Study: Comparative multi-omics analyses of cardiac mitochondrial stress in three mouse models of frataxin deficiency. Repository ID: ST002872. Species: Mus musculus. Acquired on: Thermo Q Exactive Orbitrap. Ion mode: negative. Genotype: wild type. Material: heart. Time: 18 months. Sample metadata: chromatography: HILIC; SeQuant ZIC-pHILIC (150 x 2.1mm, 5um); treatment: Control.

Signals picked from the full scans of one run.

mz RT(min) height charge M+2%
456.072 6.11 2.2e4 - -
341.084 6.13 1.0e5 - -
202.029 6.13 2.6e4 - -
85.029 6.15 1.5e5 - -
284.030 6.15 2.8e4 - -
232.119 6.15 2.7e4 - -
151.061 6.18 8.8e4 - -
171.043 6.18 4.9e4 - -
181.072 6.18 3.9e4 - -
168.066 6.18 3.0e4 - -
119.039 6.18 2.9e4 - -
135.066 6.18 2.6e4 - -
305.099 6.18 2.4e4 - -
213.124 6.20 1.6e5 1 -
146.908 6.20 9.3e4 - -
263.117 6.20 5.2e4 - -
400.197 6.20 4.4e4 - -
273.145 6.20 3.9e4 - -
148.906 6.20 3.9e4 - -
138.056 6.22 8.3e4 - -
245.078 6.22 6.7e4 - -
109.000 6.22 4.4e4 - -
142.996 6.22 4.1e4 - -
177.023 6.22 4.0e4 - -
202.018 6.22 3.9e4 - -
223.076 6.22 3.4e4 - -
141.012 6.22 3.0e4 - -
281.054 6.22 3.0e4 - -
119.030 6.22 2.6e4 - -
149.988 6.33 5.7e4 - -
217.119 6.33 3.6e4 - -
185.003 6.33 3.1e4 - -
233.103 6.33 2.9e4 - -
202.108 6.35 1.6e5 - -
183.006 6.35 7.7e4 - -
381.028 6.35 4.3e4 - -
173.005 6.35 3.8e4 - -
602.311 6.35 2.3e4 - -
118.918 6.37 2.4e5 - -
192.990 6.37 1.8e5 - -
136.891 6.37 5.5e4 - -
109.000 6.37 4.2e4 - -
397.036 6.37 2.6e4 - -
299.037 6.39 2.9e5 1 -
96.970 6.39 2.6e5 - -
220.009 6.39 1.9e5 - -
321.019 6.39 1.9e5 - -
171.008 6.39 1.1e5 - -
157.013 6.39 9.5e4 - -
98.967 6.39 9.0e4 - -
375.054 6.39 8.7e4 - -
359.046 6.39 6.7e4 1 -
136.028 6.39 5.8e4 - -
274.993 6.39 5.8e4 - -
194.987 6.39 5.5e4 - -
296.974 6.39 4.2e4 - -
457.058 6.39 3.0e4 - -
277.043 6.39 3.0e4 - -
239.016 6.39 2.9e4 - -
346.119 6.39 2.8e4 - -
336.993 6.39 2.8e4 - -
190.091 6.39 2.6e4 - -
276.990 6.39 2.2e4 - -
403.022 6.41 4.1e4 - -
136.991 6.41 3.8e4 - -
315.011 6.41 3.2e4 - -
119.031 6.41 2.2e4 - -
213.088 6.44 2.1e4 - -
149.989 6.50 5.4e4 - -
109.000 6.50 4.5e4 - -
141.012 6.50 3.1e4 - -
285.026 6.50 2.4e4 - -
345.015 6.53 4.4e4 - -
270.942 6.53 2.3e4 - -
116.928 6.55 1.8e5 - -
275.088 6.55 1.2e5 - -
365.031 6.55 8.9e4 1 12
447.034 6.55 5.3e4 1 -
163.061 6.55 2.8e4 - -
410.987 6.55 2.3e4 - -
143.991 6.57 1.3e5 - -
226.083 6.57 3.3e4 - -
121.944 6.59 2.7e4 - -
187.109 6.59 2.3e4 - -
125.900 6.59 2.2e4 - -
253.093 6.64 7.7e4 - -
222.937 6.64 2.4e4 - -
117.929 6.64 2.2e4 - -
194.906 6.66 9.4e4 - -
387.026 6.66 3.9e4 - -
330.060 6.66 2.1e4 - -
162.023 6.68 3.2e4 - -
167.046 6.70 7.4e4 - -
125.900 6.70 2.5e4 - -
272.125 6.73 3.5e4 - -
194.049 6.73 2.7e4 - -
320.171 6.73 2.2e4 - -
246.075 6.75 2.8e5 1 -
249.049 6.75 1.9e5 1 -
147.045 6.75 9.9e4 - -
222.030 6.75 8.7e4 - -
351.132 6.75 7.7e4 1 -
306.083 6.75 6.5e4 1 -
204.064 6.75 6.4e4 - -
388.086 6.75 4.6e4 1 -
328.078 6.75 4.1e4 - -
470.089 6.75 3.6e4 - -
224.028 6.77 2.4e4 - -
248.054 6.79 3.5e4 - -
103.004 6.83 5.6e4 - -
208.934 6.83 3.8e4 - -
109.000 6.88 4.7e4 - -
125.900 6.90 3.4e4 - -
293.066 6.90 3.3e4 - -
235.072 6.90 2.7e4 - -
257.089 6.92 5.6e4 - -
163.018 6.92 4.6e4 - -
486.144 6.92 2.2e4 - -
201.088 6.94 1.5e5 - -
142.996 6.94 5.9e4 - -
186.077 6.94 3.8e4 - -
187.061 6.94 3.7e4 - -
265.030 6.94 2.9e4 - -
136.015 6.94 2.7e4 - -
162.031 6.94 2.3e4 - -
181.025 6.94 2.3e4 - -
188.046 6.94 2.2e4 - -
94.980 6.96 1.2e5 - -
114.936 6.96 1.0e5 - -
130.081 6.96 6.5e4 - -
302.136 6.96 5.5e4 - -
154.037 6.96 4.7e4 - -
217.083 6.96 4.6e4 - -
164.994 6.96 4.5e4 - -
119.039 6.96 3.1e4 - -
130.080 6.96 3.1e4 - -
152.046 6.96 2.8e4 - -
404.141 6.96 2.7e4 - -
320.087 6.96 2.5e4 - -
88.012 6.96 2.5e4 - -
188.020 6.96 2.5e4 - -
157.062 6.96 2.5e4 - -
244.130 6.96 2.3e4 - -
242.070 6.96 2.3e4 - -
155.010 6.96 2.2e4 - -
237.124 6.98 2.2e5 1 -
272.098 6.98 6.3e4 - -
465.245 6.98 5.7e4 - -
137.010 6.98 4.0e4 - -
300.156 6.98 3.6e4 - -
293.176 6.98 3.4e4 - -
141.023 6.98 3.4e4 - -
752.343 6.98 3.3e4 - -
245.071 6.98 3.3e4 - -
134.074 6.98 2.3e4 - -
144.103 6.98 2.3e4 - -
201.077 6.98 2.2e4 - -
168.033 6.98 2.1e4 - -
212.090 7.00 3.0e5 1 -
344.132 7.00 2.2e5 1 -
218.140 7.00 1.7e5 1 -
213.124 7.00 1.5e5 1 -
226.075 7.00 1.0e5 - -
239.140 7.00 7.7e4 - -
668.360 7.00 5.0e4 - -
547.248 7.00 5.0e4 - -
118.051 7.00 4.5e4 - -
283.164 7.00 4.5e4 - -
188.093 7.00 4.3e4 - -
549.227 7.00 4.3e4 - -
304.103 7.00 4.3e4 - -
670.340 7.00 4.1e4 1 -
284.111 7.00 4.0e4 - -
239.066 7.00 3.5e4 - -
213.088 7.00 3.3e4 - -
631.230 7.00 2.9e4 - -
346.111 7.00 2.2e4 - -
137.987 7.02 5.1e4 - -
190.018 7.02 3.9e4 - -
183.027 7.02 3.0e4 - -
168.041 7.02 2.7e4 - -
571.209 7.02 2.3e4 - -
208.028 7.04 2.8e5 1 -
110.976 7.04 2.2e5 - -
325.107 7.04 1.7e5 - -
170.997 7.04 6.1e4 - -
173.093 7.04 5.8e4 - -
170.079 7.04 4.8e4 - -
209.989 7.04 2.5e4 - -
294.993 7.04 2.3e4 - -
160.061 7.06 1.6e5 - -
242.007 7.06 6.5e4 - -
238.108 7.06 3.8e4 - -
426.136 7.06 3.8e4 - -
167.979 7.06 2.7e4 - -
189.034 7.06 2.6e4 - -
214.069 7.06 2.2e4 - -
127.001 7.08 1.8e5 - -
470.189 7.08 2.6e4 - -
215.065 7.10 4.7e4 - -
128.072 7.10 3.8e4 - -
130.051 7.12 2.5e5 - -
132.012 7.12 2.1e5 - -
122.025 7.12 1.6e5 - -
149.988 7.12 5.7e4 - -
207.077 7.12 2.2e4 - -
118.918 7.15 2.2e5 - -
141.011 7.15 3.5e4 - -
552.191 7.17 2.3e4 - -
176.093 7.19 2.0e5 - -
146.966 7.19 1.4e5 - -
462.191 7.19 2.3e4 - -
269.054 7.19 2.1e4 - -
384.152 7.21 2.5e4 - -
269.026 7.21 2.4e4 - -
175.072 7.21 2.4e4 - -
170.082 7.23 3.2e4 - -
491.088 7.25 3.5e4 - -
327.029 7.25 2.5e4 - -
431.079 7.27 1.7e5 - -
330.069 7.27 1.3e5 - -
409.085 7.27 4.8e4 - -
365.050 7.27 4.0e4 - -
218.017 7.27 3.7e4 - -
289.055 7.27 2.9e4 - -
486.184 7.29 3.0e5 1 -
535.154 7.29 1.7e5 1 -
459.196 7.29 1.6e5 1 -
303.050 7.29 1.5e5 - -
557.136 7.29 1.5e5 1 -
276.062 7.29 8.4e4 - -
325.032 7.29 7.7e4 - -
268.070 7.29 6.4e4 - -
352.051 7.29 5.2e4 - -
639.139 7.29 5.0e4 - -
590.170 7.29 4.9e4 - -
305.047 7.29 4.9e4 - -
382.097 7.29 3.3e4 - -
278.059 7.29 3.2e4 - -
847.197 7.29 2.8e4 - -
776.246 7.29 2.7e4 - -
464.112 7.29 2.4e4 - -
447.053 7.29 2.3e4 - -
407.035 7.29 2.3e4 - -
508.166 7.31 1.8e5 1 -
146.082 7.31 1.1e5 - -
189.004 7.31 7.5e4 - -
219.101 7.31 7.1e4 - -
445.199 7.31 6.3e4 - -
221.030 7.31 4.1e4 - -
798.228 7.31 3.8e4 - -
478.161 7.31 3.7e4 - -
119.039 7.31 2.9e4 - -
429.191 7.31 2.9e4 - -
316.080 7.31 2.8e4 - -
244.100 7.31 2.5e4 - -
319.114 7.31 2.4e4 - -
303.081 7.33 1.2e5 - -
409.146 7.33 1.0e5 - -
322.077 7.33 9.8e4 - -
318.028 7.33 4.6e4 - -
109.000 7.33 4.1e4 - -
302.065 7.33 4.0e4 - -
130.082 7.33 3.7e4 - -
513.083 7.33 3.1e4 - -
119.030 7.33 2.9e4 - -
371.058 7.33 2.8e4 - -
321.080 7.33 2.8e4 - -
125.900 7.33 2.7e4 - -
382.109 7.35 9.0e4 1 -
322.088 7.35 3.1e4 - -
142.998 7.37 2.0e5 - -
432.083 7.37 2.7e4 - -
453.061 7.37 2.5e4 - -
82.954 7.39 5.4e4 - -
133.052 7.39 5.0e4 - -
188.056 7.39 3.6e4 - -
354.102 7.39 2.7e4 - -
514.215 7.39 2.4e4 - -
122.025 7.42 1.7e5 - -
306.156 7.42 1.5e5 1 -
185.043 7.42 4.0e4 - -
131.084 7.42 2.3e4 - -
234.033 7.44 5.4e4 - -
215.065 7.44 3.4e4 - -
274.981 7.44 2.4e4 - -
212.090 7.46 1.7e5 - -
188.046 7.46 3.2e4 - -
388.159 7.46 2.5e4 - -
147.066 7.48 3.8e4 - -
202.029 7.48 3.1e4 - -
163.007 7.48 2.7e4 - -
204.970 7.50 5.3e4 - -
119.039 7.50 3.1e4 - -
154.037 7.50 2.2e4 - -
160.061 7.52 1.3e5 - -
242.064 7.52 4.5e4 - -
131.054 7.52 3.3e4 - -
145.051 7.55 1.2e5 - -
246.981 7.55 9.6e4 - -
148.007 7.55 2.4e4 - -
286.974 7.57 3.5e4 - -
196.061 7.57 2.7e4 - -
187.010 7.59 3.9e4 - -
234.976 7.59 2.5e4 - -
169.062 7.61 1.2e5 - -
119.031 7.61 3.0e4 - -
83.014 7.61 2.9e4 - -
262.955 7.61 2.6e4 - -
177.032 7.61 2.4e4 - -
529.037 7.61 2.3e4 - -
236.992 7.63 5.7e4 - -
248.021 7.63 4.2e4 - -
250.995 7.63 3.4e4 - -
175.025 7.63 3.0e4 - -
358.045 7.65 3.8e4 - -
190.072 7.65 2.4e4 - -
168.005 7.68 7.9e4 - -
285.026 7.68 3.4e4 - -
216.087 7.68 3.0e4 - -
248.057 7.68 2.4e4 - -
119.031 7.68 2.2e4 - -
190.018 7.70 8.1e4 - -
263.012 7.70 6.5e4 - -
173.045 7.72 7.3e4 - -
236.023 7.72 4.3e4 - -
449.092 7.74 2.5e4 - -
427.097 7.74 2.4e4 - -
389.071 7.74 2.2e4 - -
210.983 7.76 2.0e5 - -
367.088 7.76 7.0e4 - -
307.067 7.76 4.0e4 - -
141.023 7.76 3.7e4 - -
261.041 7.76 3.5e4 - -
288.120 7.76 3.2e4 - -
345.094 7.76 2.9e4 - -
255.012 7.76 2.8e4 - -
406.084 7.76 2.4e4 - -
177.048 7.76 2.3e4 - -
171.041 7.76 2.2e4 - -
285.086 7.79 2.2e5 1 -
302.099 7.79 1.2e5 - -
287.017 7.79 5.4e4 - -
278.055 7.79 4.6e4 - -
282.119 7.79 4.3e4 - -
373.077 7.79 4.0e4 - -
237.008 7.79 3.4e4 - -
285.094 7.81 2.7e5 1 -
145.014 7.81 9.7e4 - -
94.990 7.81 8.4e4 - -
226.057 7.81 7.8e4 - -
138.031 7.81 3.5e4 - -
185.043 7.81 3.2e4 - -
154.026 7.81 3.0e4 - -
324.081 7.81 3.0e4 - -
190.036 7.83 2.9e5 1 -
312.112 7.83 1.0e5 - -
209.989 7.83 5.4e4 - -
206.002 7.83 4.7e4 - -
322.060 7.83 4.5e4 - -
371.149 7.83 4.2e4 - -
109.000 7.83 4.0e4 - -
165.077 7.83 3.6e4 - -
220.028 7.83 2.7e4 - -
226.985 7.83 2.2e4 - -
200.020 7.83 2.2e4 - -
159.102 7.83 2.1e4 - -
230.047 7.85 2.4e5 1 -
340.070 7.85 8.4e4 - -
233.022 7.85 7.1e4 - -
290.055 7.85 6.3e4 - -
372.058 7.85 5.6e4 - -
319.077 7.85 5.2e4 - -
178.009 7.85 4.5e4 - -
312.050 7.85 4.0e4 - -
141.011 7.85 3.8e4 - -
192.023 7.85 3.7e4 - -
454.061 7.85 3.2e4 - -
208.000 7.85 3.0e4 - -
188.036 7.85 2.9e4 - -
179.014 7.85 2.5e4 - -
112.012 7.85 2.3e4 - -
347.025 7.87 3.5e4 - -
262.995 7.89 3.9e4 - -
292.031 7.89 3.6e4 - -
79.957 7.89 2.7e4 - -
125.900 7.89 2.6e4 - -
189.030 7.89 2.1e4 - -
149.989 7.91 5.1e4 - -
200.000 7.91 4.2e4 - -
260.021 7.91 4.1e4 - -
179.017 7.91 3.8e4 - -
144.002 7.91 2.6e4 - -
255.019 7.94 1.1e5 - -
370.044 7.94 2.8e4 - -
256.020 7.96 3.6e4 - -
205.071 7.96 2.6e4 - -
102.028 7.96 2.1e4 - -
235.953 7.98 4.7e4 - -
150.042 7.98 4.4e4 - -
